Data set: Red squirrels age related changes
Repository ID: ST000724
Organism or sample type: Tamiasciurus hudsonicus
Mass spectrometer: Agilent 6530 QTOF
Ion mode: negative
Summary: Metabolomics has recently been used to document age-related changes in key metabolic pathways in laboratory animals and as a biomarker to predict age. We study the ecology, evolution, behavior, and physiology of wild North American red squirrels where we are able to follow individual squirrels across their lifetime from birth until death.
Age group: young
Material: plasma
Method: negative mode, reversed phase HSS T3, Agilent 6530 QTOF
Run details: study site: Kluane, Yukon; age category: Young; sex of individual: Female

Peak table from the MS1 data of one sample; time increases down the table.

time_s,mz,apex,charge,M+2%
583,743.336,5.2e3,2,-
584,491.156,3.5e3,1,-
586,230.082,9.6e3,1,-
586,189.113,3.6e3,1,-
588,245.149,4.6e3,1,-
589,345.154,2.3e3,1,-
591,217.108,4.2e3,1,-
591,535.183,4.0e3,1,-
592,347.163,7.6e3,1,30
592,357.191,2.9e3,-,-
592,145.086,1.7e3,-,-
593,429.214,3.0e3,1,-
595,233.080,1.6e3,-,-
597,525.234,4.0e3,1,-
600,489.140,7.4e3,1,9
601,545.166,1.9e3,1,-
602,527.250,2.7e3,1,-
602,377.181,2.7e3,-,-
606,281.082,1.1e4,1,-
606,335.207,1.8e3,-,-
607,523.218,6.6e3,1,-
608,562.295,4.4e3,1,14
608,242.944,1.6e3,-,-
610,349.151,1.8e3,-,-
611,189.113,2.7e3,-,-
614,207.836,2.5e3,-,-
615,345.154,2.0e3,-,-
615,187.098,1.7e3,-,-
615,231.033,2.8e3,-,-
616,525.234,1.7e3,1,-
616,306.138,6.3e3,1,-
617,218.121,2.2e3,-,-
618,145.087,1.2e4,1,-
619,607.206,2.5e3,1,-
623,134.866,2.1e3,-,-
624,281.139,2.3e3,-,-
625,319.140,2.7e3,1,-
625,255.822,2.6e3,-,-
627,695.269,1.9e3,-,-
627,705.298,2.1e3,1,-
629,423.201,1.7e3,-,-
629,413.173,2.4e3,1,43
633,210.040,1.6e3,-,-
635,309.169,3.1e3,1,-
635,281.138,1.8e3,-,-
638,203.128,5.4e3,1,-
638,299.150,2.6e3,1,-
638,247.022,7.4e3,1,-
638,264.013,2.0e3,-,-
639,381.060,3.1e3,1,-
639,236.993,4.5e3,1,41
639,135.045,3.6e3,1,-
639,401.146,2.3e3,1,-
640,132.867,2.1e3,-,-
641,523.219,2.2e3,1,-
641,541.132,1.9e3,-,-
642,361.151,2.2e3,-,-
642,495.129,2.2e3,-,-
642,628.244,2.6e3,1,14
642,531.105,1.7e3,1,37
644,205.839,2.8e3,-,-
646,257.819,2.6e3,-,-
647,431.099,4.0e3,1,-
649,487.306,1.9e3,1,40
650,179.050,1.6e3,-,-
651,313.131,2.6e3,1,-
651,359.135,4.4e3,1,-
652,349.106,8.4e3,1,30
653,233.067,3.4e3,-,-
653,363.181,2.3e3,1,-
654,425.146,8.5e3,1,8
654,159.103,6.3e3,1,-
655,245.056,2.3e3,-,-
655,397.184,4.1e3,1,-
655,277.067,3.0e3,-,-
655,267.040,1.7e3,-,-
656,311.963,3.1e3,-,-
656,125.097,2.2e3,-,-
656,313.960,2.1e3,1,-
656,419.167,2.0e3,1,-
656,276.995,1.7e3,-,-
656,515.287,7.2e3,1,5
656,223.074,3.4e3,1,56
656,271.050,2.1e3,-,-
658,475.162,7.1e3,1,-
658,319.140,2.9e3,-,-
660,525.235,2.9e3,1,22
661,157.086,1.7e3,-,-
661,149.060,8.1e3,1,-
662,217.048,2.8e3,-,-
662,279.019,1.7e3,-,-
663,309.902,1.8e3,-,-
665,231.124,3.4e3,-,-
668,485.166,1.2e4,1,7
670,232.060,2.4e3,-,-
673,359.171,9.7e3,1,-
673,203.128,5.9e3,1,-
674,207.059,1.8e3,-,-
675,487.257,2.1e3,-,-
676,171.102,6.4e3,1,-
677,207.052,1.6e3,-,-
679,509.238,2.0e3,-,-
680,423.203,6.9e3,1,-
680,413.173,7.8e3,1,35
680,327.109,1.8e3,-,-
681,179.055,1.6e3,-,-
681,359.171,4.6e3,1,-
683,439.198,8.4e3,1,-
685,249.080,2.1e3,-,-
685,387.167,2.2e3,-,-
686,157.087,3.8e3,-,-
686,413.148,1.9e3,-,-
686,164.927,1.8e3,-,-
688,415.186,2.2e3,-,-
689,529.265,5.1e3,1,-
691,523.218,3.5e3,1,-
691,233.067,2.7e3,-,-
692,485.167,1.1e4,1,6
693,445.191,5.1e3,1,-
694,177.055,8.0e3,1,-
694,173.118,5.8e3,1,-
694,243.124,5.3e3,1,-
695,199.097,5.4e3,1,-
696,193.086,3.3e3,-,-
698,201.112,1.6e3,-,-
699,840.296,2.6e3,2,-
699,593.222,2.3e3,1,-
699,407.208,2.2e3,1,-
699,397.179,1.9e3,1,-
700,164.927,1.8e3,-,-
701,413.145,1.7e3,-,-
701,527.248,4.7e3,1,10
702,243.123,4.7e3,1,-
705,359.171,6.6e3,1,-
705,509.239,5.1e3,1,-
706,511.253,2.2e3,1,-
709,341.125,2.5e3,1,-
711,203.128,3.9e3,-,-
712,401.147,2.0e3,1,-
713,233.069,1.8e3,-,-
714,227.090,3.0e3,-,-
715,233.065,1.8e3,-,-
716,229.108,2.7e3,-,-
716,243.124,2.0e3,-,-
718,207.051,2.1e3,-,-
718,259.061,7.1e3,1,-
718,245.138,2.6e3,-,-
719,539.216,1.9e3,-,-
720,273.171,6.2e3,1,-
720,279.066,5.2e3,1,-
722,199.097,2.1e3,-,-
724,373.152,2.7e3,1,-
724,457.112,2.7e3,1,-
724,359.171,5.6e3,-,-
726,441.213,9.0e3,1,-
726,347.151,5.0e3,1,-
728,190.928,1.9e3,-,-
729,431.211,1.9e3,-,-
733,175.022,1.6e3,-,-
734,273.170,2.1e3,-,-
734,225.074,4.4e3,1,-
735,215.042,2.1e3,-,-
737,595.237,2.8e3,1,-
737,225.108,2.9e3,-,-
738,345.156,4.2e3,1,-
738,221.079,1.7e3,-,-
739,199.097,1.2e4,1,-
743,511.253,2.1e3,-,-
744,341.125,4.0e3,-,-
745,445.195,1.7e3,1,-
746,214.144,2.2e3,-,-
747,529.264,5.0e3,1,11
747,171.102,3.1e3,-,-
748,527.250,9.2e3,1,-
749,413.147,2.0e3,-,-
750,509.239,7.8e3,1,-
751,513.268,2.0e3,1,-
752,241.108,2.6e3,-,-
753,417.195,1.8e3,-,-
755,203.128,3.4e3,-,-
757,427.163,4.1e3,1,-
757,481.130,2.8e3,1,-
757,475.113,1.7e3,-,-
757,445.082,1.7e3,-,-
757,691.319,1.2e4,1,11
757,403.115,6.4e3,1,34
757,162.839,6.1e3,-,-
757,160.841,6.0e3,-,-
757,523.219,4.3e3,1,-
757,164.835,1.9e3,-,-
758,713.300,4.4e3,1,13
758,171.102,2.8e3,1,-
758,471.101,1.8e3,-,-
758,509.239,1.1e4,1,-
758,255.822,3.2e3,-,-
759,752.257,2.8e3,-,-
760,201.113,3.4e3,-,-
761,541.265,7.4e3,1,10
761,751.254,6.6e3,2,-
762,505.172,3.6e3,-,-
